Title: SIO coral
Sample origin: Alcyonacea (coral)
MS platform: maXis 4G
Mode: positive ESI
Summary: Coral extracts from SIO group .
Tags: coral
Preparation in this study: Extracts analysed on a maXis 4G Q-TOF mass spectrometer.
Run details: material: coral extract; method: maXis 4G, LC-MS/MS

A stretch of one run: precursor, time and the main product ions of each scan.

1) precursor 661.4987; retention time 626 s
316.2290:100 661.4974:88 344.2597:76 312.2886:52 284.2551:47 643.4869:23 317.2329:19 345.2662:17 313.2900:16 285.2615:16 644.4967:8 108.0468:8 318.2268:6 228.2304:6 326.2506:6 256.2638:6 423.2684:6 346.2559:5 140.0087:5 298.2151:5 138.0067:5 451.2984:5 314.2892:4 319.1885:4 286.2616:4 140.1162:4 327.2461:4 229.2336:4 211.2019:3 191.1732:3 554.4572:3 141.0488:3 108.0321:3 265.2675:3 233.1741:3 645.5002:3

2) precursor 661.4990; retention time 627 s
344.2606:100 316.2288:98 661.4983:76 312.2880:59 284.2570:49 317.2328:28 643.4840:21 345.2653:17 108.0464:17 313.2909:15 123.1184:10 285.2594:10 318.2307:9 298.2194:8 106.0303:6 451.2970:6 326.2506:5 423.2641:4 149.1342:4 452.3019:4 210.2257:3 328.2627:3 256.2578:3 346.2616:3 554.4471:3 360.2463:3 658.4622:3 95.0876:3 152.1389:3 110.0477:3 335.2100:3 128.1061:3 266.2510:3 304.2292:3 314.2990:3 644.4852:3

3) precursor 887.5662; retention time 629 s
575.2646:100 887.5660:94 885.5519:91 576.2682:37 547.2692:34 515.2425:23 609.2682:19 548.2700:14 825.5268:13 473.2316:13 487.2486:12 516.2436:10 826.5264:10 610.2734:9 459.2155:8 577.2678:7 591.2565:7 488.2459:7 549.2529:6 608.2551:6 827.5376:6 531.2363:6 594.2870:6 575.2001:6 460.2239:5 869.5570:5 828.5502:5 544.2378:5 519.2372:4 550.2545:4 592.2664:4 870.5642:4 474.2349:4 532.2371:4 534.2371:3 543.2403:3

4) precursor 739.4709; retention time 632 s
739.4720:100 619.4282:58 679.4476:32 620.4293:29 621.4304:11 680.4482:10 681.4495:8 326.2661:7 276.2250:6 622.4271:5 348.2495:5 597.4404:4 330.1872:3 414.2092:3 300.2328:3 267.2482:2 266.2483:2 598.4435:2 327.2717:2 284.2599:2 192.0160:2 620.3427:2 619.5833:2 737.6127:2 153.1395:2 298.2201:2 682.4550:2 620.5573:1 333.2029:1 679.9778:1 316.2211:1

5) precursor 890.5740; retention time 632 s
887.5625:100 886.5561:52 888.5681:45 575.2616:34 609.2685:28 576.2684:24 515.2429:19 547.2697:15 827.5397:13 608.2568:13 539.2411:13 826.5283:12 516.2388:12 531.2419:11 549.2431:11 591.2603:10 577.2628:10 592.2687:9 473.2357:9 610.2734:8 890.5660:8 487.2467:7 460.2214:6 548.2721:6 550.2485:6 488.2539:6 459.2115:5 886.4417:5 533.2523:5 611.2640:5 503.2385:4 828.5319:4 885.5526:4 825.5349:4 593.2631:4 870.5560:4

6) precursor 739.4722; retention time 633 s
739.4710:100 619.4285:46 679.4503:27 620.4321:23 680.4512:9 621.4274:7 681.4512:5 326.2679:4 330.1919:3 597.4462:3 327.2706:3 414.2077:3 348.2530:2 284.2552:2 331.1948:2 266.2489:2 194.0774:2 598.4438:2 298.2202:2 413.1954:1 619.5124:1 622.4379:1 737.5392:1 679.5491:1 682.4664:1 735.4479:1 300.2310:1 276.2321:1 622.5383:1 620.8748:1 160.0319:1 679.6401:1 354.1927:1 252.1013:1

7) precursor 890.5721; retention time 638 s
887.5603:100 886.5566:92 888.5679:47 575.2654:27 609.2678:26 610.2701:18 539.2411:16 549.2474:14 576.2661:13 515.2418:11 608.2590:10 827.5331:10 885.5465:9 826.5329:8 591.2596:7 547.2689:7 516.2421:7 503.2372:6 532.2432:6 592.2667:6 594.2779:6 487.2465:6 531.2375:6 459.2212:5 890.5751:5 473.2323:5 548.2719:5 828.5472:4 577.2632:4 517.2476:4 550.2510:4 870.5558:3 548.2352:3 578.2579:3 825.5242:3 593.2709:3

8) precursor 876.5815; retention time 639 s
872.5760:100 873.5789:63 594.2780:37 593.2731:28 874.5796:14 595.2794:13 534.2571:10 533.2534:7 592.2666:5 871.5728:5 535.2596:3 596.2842:2

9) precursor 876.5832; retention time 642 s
872.5770:100 873.5799:67 594.2786:50 593.2739:40 874.5812:16 595.2814:16 592.2675:8 534.2575:7 871.5706:6 533.2536:5 596.2809:3 535.2576:3

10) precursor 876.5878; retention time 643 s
872.5778:100 873.5798:75 594.2789:53 593.2737:41 595.2819:17 874.5818:15 534.2570:9 533.2532:6 592.2681:6 871.5733:5 535.2597:4 596.2829:3

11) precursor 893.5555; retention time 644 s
539.2415:100 540.2470:75 893.5580:32 615.2625:17 889.5920:16 611.2832:14 890.5864:13 541.2587:12 660.9574:10 576.2620:10 571.2733:9 612.2798:9 891.5937:9 608.2726:8 174.1513:8 516.2521:8 524.2119:7 520.2597:6 541.1936:6 583.2381:6 570.2654:5 610.2652:5 544.2379:5

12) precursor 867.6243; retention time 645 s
593.2781:100 592.2693:23 594.2805:10 533.2549:9 593.2292:3

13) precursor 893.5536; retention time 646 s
539.2397:100 889.5651:35 893.5576:33 540.2471:29 541.2426:16 615.2591:13 890.5711:9 538.2434:7 540.1707:7 542.2434:7 584.2349:7 575.2467:6 576.2512:6 583.2177:6 611.2742:5 616.2678:5 891.5616:5

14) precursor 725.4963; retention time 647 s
725.4915:100 665.4755:94 666.4719:26 194.0795:10 284.2605:10 667.4680:10 294.1343:9 668.4716:9 312.2942:6 665.3549:5 721.5719:5

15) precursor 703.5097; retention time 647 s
703.5084:100 284.2571:93 312.2878:87 344.2606:41 316.2295:34 643.4871:28 285.2620:20 358.2404:20 313.2924:18 326.2620:17 386.2698:17 298.2172:17 354.2980:14 644.4885:10 345.2638:9 317.2331:9 685.5004:7 108.0471:7 359.2431:7 645.4854:6 299.2193:5 387.2759:5 314.2925:5 686.4988:4 294.2761:4 327.2586:4 238.2554:3 346.2639:3 493.3122:3 687.5056:3 328.2628:3 180.0151:3 465.2608:3 286.2668:2 625.4588:2 140.0172:2

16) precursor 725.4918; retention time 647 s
725.4905:100 665.4700:73 666.4725:30 667.4760:12 284.2536:6 306.2401:5 312.2854:4 334.2729:4 313.2932:4 307.2464:3 414.1845:3

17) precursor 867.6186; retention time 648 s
593.2758:100 592.2671:20 594.2778:12 533.2535:9 593.2271:3

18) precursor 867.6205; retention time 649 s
593.2776:100 592.2684:24 594.2789:15 533.2560:8 593.2272:3

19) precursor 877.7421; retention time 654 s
873.5804:100 595.2804:79 594.2773:72 874.5830:58 593.2743:32 596.2828:24 875.5852:15 535.2594:11 534.2570:10 872.5789:10 592.2698:7 597.2870:6 533.2534:4 536.2631:3 873.4143:2

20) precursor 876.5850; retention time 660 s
594.2778:100 872.5765:93 593.2731:78 873.5794:68 534.2573:29 595.2800:28 592.2661:19 533.2531:18 874.5820:13 535.2592:9 596.2813:5 871.5704:5 460.2195:2 536.2637:2

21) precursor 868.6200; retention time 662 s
593.2761:100 592.2671:25 594.2778:22 533.2541:8 593.2243:3 534.2553:2

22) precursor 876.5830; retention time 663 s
594.2762:100 593.2715:92 872.5740:83 873.5770:56 534.2559:32 595.2784:31 592.2643:18 533.2520:17 874.5785:16 535.2581:11 871.5688:6 596.2796:5 460.2172:2 459.2145:2

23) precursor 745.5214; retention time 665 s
326.2671:100 354.2990:91 745.5199:83 685.5002:44 358.2392:36 355.3018:28 327.2700:25 284.2568:23 298.2183:21 386.2725:20 312.2887:19 686.5005:18 316.2263:12 359.2432:9 687.5027:9 344.2597:8 299.2195:7 387.2746:6 294.2763:6 266.2485:6 285.2590:5 328.2632:5 313.2889:5 360.2359:4 356.3028:4 150.0592:4 388.2742:4 117.0556:4 507.2938:3 345.2642:3 154.1541:3 688.5032:3 300.2377:2 220.0411:2 116.0708:2 342.2515:2

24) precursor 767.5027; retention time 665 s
767.5020:100 647.4597:66 707.4814:39 648.4608:17 708.4840:15 649.4613:9 709.4828:7 326.2670:4 710.4830:3 650.4565:3 348.2482:3 354.2948:3 376.2791:2 166.0453:2 194.0753:2 355.2971:2 648.3932:2 627.5062:2 625.4734:2 414.2023:2 596.5598:2 382.2381:2 442.2401:1 97.0720:1 707.6647:1 707.3513:1

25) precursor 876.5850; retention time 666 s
872.5759:100 594.2778:96 593.2733:76 873.5779:67 595.2818:29 534.2567:29 533.2532:21 592.2670:19 874.5810:18 535.2595:13 871.5729:7 596.2828:6 460.2198:3

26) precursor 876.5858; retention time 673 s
872.5751:100 873.5775:80 594.2767:55 593.2728:41 595.2786:20 874.5787:17 534.2562:12 533.2521:9 592.2662:8 871.5720:7 535.2595:5 596.2808:4

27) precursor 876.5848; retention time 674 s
872.5758:100 873.5781:70 594.2767:35 593.2726:32 874.5806:17 595.2794:14 534.2557:10 592.2656:8 871.5734:7 533.2542:6 596.2810:3 535.2566:2

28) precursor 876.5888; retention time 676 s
872.5746:100 594.2767:85 593.2719:73 873.5784:58 534.2552:33 595.2794:24 533.2537:21 592.2653:18 874.5785:15 535.2593:12 596.2805:6 871.5687:5 460.2211:2 459.2151:2

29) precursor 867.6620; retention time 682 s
593.2761:100 592.2679:41 533.2548:34 594.2787:16 534.2573:5

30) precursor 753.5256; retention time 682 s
753.5237:100 693.5034:99 694.5060:49 312.2909:11 264.1637:10 695.5081:10 400.2278:10 313.2908:9 751.5507:6 696.4501:6 751.3887:5

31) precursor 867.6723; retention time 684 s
593.2772:100 592.2692:29 533.2556:17 594.2798:15 534.2594:3

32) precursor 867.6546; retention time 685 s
593.2762:100 592.2684:39 533.2556:31 594.2778:12 534.2556:5

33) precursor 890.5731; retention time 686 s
539.2406:100 540.2444:37 609.2731:24 888.5680:15 887.5704:14 608.2905:13 608.2593:11 886.5560:11 607.2823:9 541.2473:7 610.2688:7 532.2391:7 548.2431:7 614.2569:6 531.2432:6 571.2705:6 651.3218:6 575.2663:6 547.2738:6 827.5248:6 591.2622:5 583.2327:5 593.2687:5 616.2717:4 570.2599:4 615.2480:4 565.2734:4 476.2173:4 652.3085:4 542.2182:4 885.6358:4 278.2244:4 510.2022:4 549.2538:4 559.2291:4 330.6614:4

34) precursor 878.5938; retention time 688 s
874.5780:100 595.2772:51 594.2756:44 596.2833:40 873.5767:34 875.5873:18 374.1568:18 535.2548:18 876.5953:14 874.7066:10 875.4617:8 597.2787:8 811.4526:8 495.5678:7 876.1110:7 375.1664:6 117.0905:6 598.2772:6 593.2722:6 233.1915:5 536.2672:5 596.1930:5 872.5743:5 259.0911:4 392.1624:4 592.2640:4 690.4795:4

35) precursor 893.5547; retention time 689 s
539.2404:100 540.2424:51 893.5558:35 541.2523:10 889.5759:5 615.2549:5 555.2371:4 611.2689:4 539.1559:4 609.2723:4 610.2634:4 616.2613:3 888.5612:3 891.6118:3 538.8281:2 624.7606:2 571.2645:2 538.2296:2 651.3188:2 537.2183:2 475.2200:2 570.2592:2 583.2299:2 890.5824:2

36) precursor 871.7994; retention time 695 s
593.4286:100 871.7988:66 592.4204:40 594.4314:33 533.3915:26 534.3947:10 595.4341:6

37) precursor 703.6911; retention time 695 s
703.6913:100 591.5373:50 479.3865:22 592.5403:15 461.3665:12 593.5320:7 253.1336:6 328.2285:6 701.7266:6 182.1065:6 480.3832:5 310.2101:5 322.2472:5 405.2921:5 517.4457:4 311.3685:4

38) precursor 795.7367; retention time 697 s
795.7374:100 675.6652:71 735.7008:52 676.6678:36 736.7030:30 737.6979:22 677.6674:16 376.3726:14 735.6229:12 354.3893:11 686.6425:11 653.6811:9 675.5676:9 654.6686:8 534.4835:7 289.1781:7 184.1203:7 567.4049:7 587.4223:7 792.7582:7 258.2146:6 737.6198:6 256.2016:5 646.6124:5 791.7576:5 793.6907:5 442.3382:5

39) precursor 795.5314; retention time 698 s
795.5303:100 675.4873:47 735.5126:33 676.4931:20 736.5157:12 677.4889:11 737.5111:8 442.2420:6 653.5084:5 354.2994:5 326.2542:4 678.4933:4 793.4843:4 376.2742:3 328.2635:3 567.7880:3 184.0692:3 738.5181:3 686.4465:3 377.2725:2 181.0690:2 123.1177:2 191.1114:2 534.3385:2 757.6538:2 793.9440:2 294.2783:2 679.4096:2 355.3007:2 330.1288:2 791.5376:2 679.0511:2 792.9309:2 574.3434:2 358.2213:2 305.2668:2

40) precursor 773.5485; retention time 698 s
354.2974:100 773.5476:62 386.2679:34 713.5322:28 355.3020:24 312.2863:22 327.2456:18 714.5322:18 326.2495:16 387.2755:14 344.2600:8 345.2690:8 313.2613:7 389.2735:7 137.1358:7 356.3005:7 328.2671:7 358.2130:6 109.0990:6 494.3088:6 475.2972:6 149.0230:6 116.0711:6 388.2686:6 770.6898:6 703.5098:5 715.5478:5 294.2823:5 354.3503:5 731.5472:5 150.0598:4 255.1595:4 340.3020:4 346.2571:4 382.3344:4 313.2915:4
